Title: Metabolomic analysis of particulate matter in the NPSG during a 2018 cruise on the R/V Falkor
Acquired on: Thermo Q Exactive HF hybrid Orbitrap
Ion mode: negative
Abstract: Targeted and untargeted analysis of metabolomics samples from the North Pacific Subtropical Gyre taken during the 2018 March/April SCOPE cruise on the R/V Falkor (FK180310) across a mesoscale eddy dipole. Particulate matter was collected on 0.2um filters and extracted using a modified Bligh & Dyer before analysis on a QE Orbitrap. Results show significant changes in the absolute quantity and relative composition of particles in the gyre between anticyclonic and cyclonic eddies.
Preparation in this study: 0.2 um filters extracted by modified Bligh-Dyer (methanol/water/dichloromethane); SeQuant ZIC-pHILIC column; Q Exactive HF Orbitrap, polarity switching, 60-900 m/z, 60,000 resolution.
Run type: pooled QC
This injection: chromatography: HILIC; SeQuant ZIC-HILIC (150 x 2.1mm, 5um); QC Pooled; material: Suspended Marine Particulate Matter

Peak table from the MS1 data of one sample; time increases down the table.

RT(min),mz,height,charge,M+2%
18.73,160.062,1.2e5,-,-
18.73,191.093,1.2e5,-,-
18.73,117.003,1.0e5,-,-
18.74,60.870,5.4e5,-,-
18.74,171.138,1.4e5,-,-
18.76,66.009,7.0e5,-,-
18.76,111.055,3.2e5,-,-
18.76,116.024,2.4e5,-,-
18.76,174.067,1.7e5,-,-
18.76,94.004,1.6e5,-,-
18.76,150.030,1.5e5,-,-
18.76,138.030,1.5e5,-,-
18.76,151.051,1.4e5,-,-
18.76,176.046,1.2e5,-,-
18.76,156.056,1.1e5,-,-
18.77,82.029,6.9e5,-,-
18.77,157.051,5.7e5,-,-
18.77,133.051,4.7e5,-,-
18.77,65.997,4.7e5,-,-
18.77,107.043,4.6e5,-,-
18.77,227.449,1.9e5,-,-
18.77,127.050,1.3e5,-,-
18.77,238.949,1.1e5,-,-
18.79,133.059,1.7e5,-,-
18.79,98.035,1.3e5,-,-
18.79,72.992,1.2e5,-,-
18.79,213.089,9.0e4,-,-
18.80,137.035,2.8e5,-,-
18.80,164.082,1.4e5,-,-
18.80,112.039,9.9e4,-,-
18.80,166.054,9.5e4,-,-
18.80,169.051,8.9e4,-,-
18.82,138.019,1.2e5,-,-
18.82,176.956,1.0e5,-,-
18.82,97.065,1.0e5,-,-
18.83,256.237,1.0e5,-,-
18.85,116.933,1.0e5,-,-
18.85,107.037,1.0e5,-,-
18.86,259.119,1.0e5,-,-
18.88,135.056,2.0e5,-,-
18.92,60.870,4.0e5,-,-
18.96,161.046,3.0e5,-,-
18.96,187.062,2.8e5,-,-
18.96,198.078,2.4e5,-,-
18.96,178.062,1.7e5,-,-
18.96,228.089,1.7e5,-,-
18.96,185.082,1.5e5,-,-
18.96,184.062,1.5e5,-,-
18.96,108.039,1.4e5,-,-
18.96,196.063,9.4e4,-,-
18.97,165.078,1.2e5,-,-
18.99,60.983,6.8e5,-,-
18.99,135.030,1.1e5,-,-
18.99,183.067,1.0e5,-,-
19.00,173.977,9.9e4,-,-
19.02,94.963,1.7e5,-,-
19.02,256.947,1.6e5,-,-
19.03,76.003,1.4e5,-,-
19.05,216.089,2.0e5,-,-
19.05,60.975,1.7e5,-,-
19.05,110.024,1.2e5,-,-
19.05,193.073,1.0e5,-,-
19.06,147.030,9.6e4,-,-
19.09,60.967,4.5e5,-,-
19.09,83.049,1.1e5,-,-
19.11,60.958,1.7e5,-,-
19.11,134.071,1.3e5,-,-
19.11,164.082,9.5e4,-,-
19.12,61.004,2.3e5,-,-
19.12,67.029,1.5e5,-,-
19.12,94.004,1.3e5,-,-
19.12,127.050,1.3e5,-,-
19.14,60.870,6.2e5,-,-
19.15,214.071,3.3e5,-,-
19.15,128.034,1.5e5,-,-
19.15,104.985,9.0e4,-,-
19.17,256.236,1.2e5,-,-
19.17,129.018,9.6e4,-,-
19.18,60.870,6.2e5,-,-
19.20,135.982,1.4e5,-,-
19.21,114.935,2.1e5,-,-
19.21,174.974,1.0e5,-,-
19.21,156.000,9.0e4,-,-
19.23,61.010,1.4e5,-,-
19.24,105.045,3.8e5,-,-
19.24,348.870,1.5e5,-,-
19.24,60.974,1.2e5,-,-
19.26,102.988,4.9e5,1,-
19.26,103.039,1.2e5,-,-
19.27,61.027,2.9e5,-,-
19.29,186.933,1.1e5,-,-
19.29,184.007,9.1e4,-,-
19.30,116.933,9.2e4,-,-
19.32,94.992,1.6e5,-,-
19.32,346.872,1.1e5,-,-
19.34,61.115,7.2e5,-,-
19.34,161.082,1.8e5,-,-
19.34,184.062,1.7e5,-,-
19.34,109.941,1.7e5,-,-
19.34,135.030,1.1e5,-,-
19.34,183.067,9.5e4,-,-
19.35,137.940,3.1e5,-,-
19.35,95.979,1.1e5,-,-
19.37,134.960,1.2e5,-,-
19.38,90.009,4.6e5,-,-
19.38,160.051,3.9e5,-,-
19.38,60.957,2.6e5,-,-
19.38,210.078,2.0e5,-,-
19.38,119.060,1.7e5,-,-
19.38,174.067,1.7e5,-,-
19.38,176.046,1.7e5,-,-
19.38,84.008,1.7e5,-,-
19.38,60.973,1.4e5,-,-
19.38,159.030,1.4e5,-,-
19.38,158.035,1.3e5,-,-
19.38,173.977,1.3e5,-,-
19.38,228.089,1.3e5,-,-
19.38,191.093,1.2e5,-,-
19.38,204.089,1.1e5,-,-
19.40,184.938,2.5e5,-,-
19.41,193.073,1.4e5,-,-
19.41,110.024,1.3e5,-,-
19.41,156.056,1.2e5,-,-
19.41,232.084,9.2e4,-,-
19.43,66.009,7.0e5,-,-
19.43,171.067,6.7e5,-,-
19.43,108.019,4.6e5,-,-
19.43,93.008,4.6e5,-,-
19.43,138.066,3.1e5,-,-
19.43,144.056,2.7e5,-,-
19.43,202.073,2.7e5,-,-
19.43,69.008,2.3e5,-,-
19.43,96.056,2.1e5,-,-
19.43,135.056,2.1e5,-,-
19.43,108.039,2.0e5,-,-
19.43,188.057,2.0e5,-,-
19.43,138.030,1.8e5,-,-
19.43,108.056,1.6e5,-,-
19.43,135.019,1.6e5,-,-
19.43,178.062,1.6e5,-,-
19.43,225.090,1.3e5,-,-
19.43,135.067,1.2e5,-,-
19.43,146.055,1.2e5,-,-
19.43,158.047,1.1e5,-,-
19.43,196.063,1.1e5,-,-
19.43,199.062,1.0e5,-,-
19.43,168.041,1.0e5,-,-
19.43,203.057,9.5e4,-,-
19.43,132.019,9.2e4,-,-
19.44,117.019,1.1e5,-,-
19.46,161.046,3.3e5,-,-
19.46,94.004,2.3e5,-,-
19.46,139.050,2.1e5,-,-
19.46,84.019,2.1e5,-,-
19.46,134.071,2.0e5,-,-
19.46,110.043,2.0e5,-,-
19.46,61.009,1.8e5,-,-
19.46,67.029,1.7e5,-,-
19.46,160.062,1.7e5,-,-
19.46,215.093,1.5e5,-,-
19.46,104.024,1.4e5,-,-
19.46,98.035,1.4e5,-,-
19.46,120.019,1.4e5,-,-
19.46,127.050,1.3e5,-,-
19.46,76.987,1.2e5,-,-
19.46,147.030,1.1e5,-,-
19.46,154.061,1.1e5,-,-
19.47,95.024,5.7e5,-,-
19.47,159.067,4.9e5,-,-
19.49,114.019,2.3e5,-,-
19.49,72.008,1.7e5,-,-
19.49,165.078,1.3e5,-,-
19.49,100.003,1.2e5,-,-
19.50,83.993,1.6e5,-,-
19.50,60.977,1.3e5,-,-
19.52,105.959,1.2e5,-,-
19.52,103.039,8.9e4,-,-
19.53,227.446,2.0e5,-,-
19.53,116.933,1.1e5,-,-
19.55,87.019,1.3e5,-,-
19.56,61.027,2.5e5,-,-
19.56,61.002,2.0e5,-,-
19.56,60.974,1.6e5,-,-
19.58,166.054,9.3e4,-,-
19.61,156.000,1.3e5,-,-
19.61,213.149,1.2e5,-,-
19.62,107.037,1.0e5,-,-
19.64,99.019,2.9e5,-,-
19.64,119.024,2.9e5,-,-
19.64,256.947,1.3e5,-,-
19.64,348.870,1.1e5,-,-
19.66,76.987,1.7e5,-,-
19.66,134.071,1.6e5,-,-
19.66,100.003,1.5e5,-,-
19.66,129.030,9.0e4,-,-
19.67,73.028,3.1e5,-,-
19.67,60.980,2.0e5,-,-
19.67,125.899,1.8e5,-,-
19.69,117.003,1.0e5,-,-
19.70,160.062,1.3e5,-,-
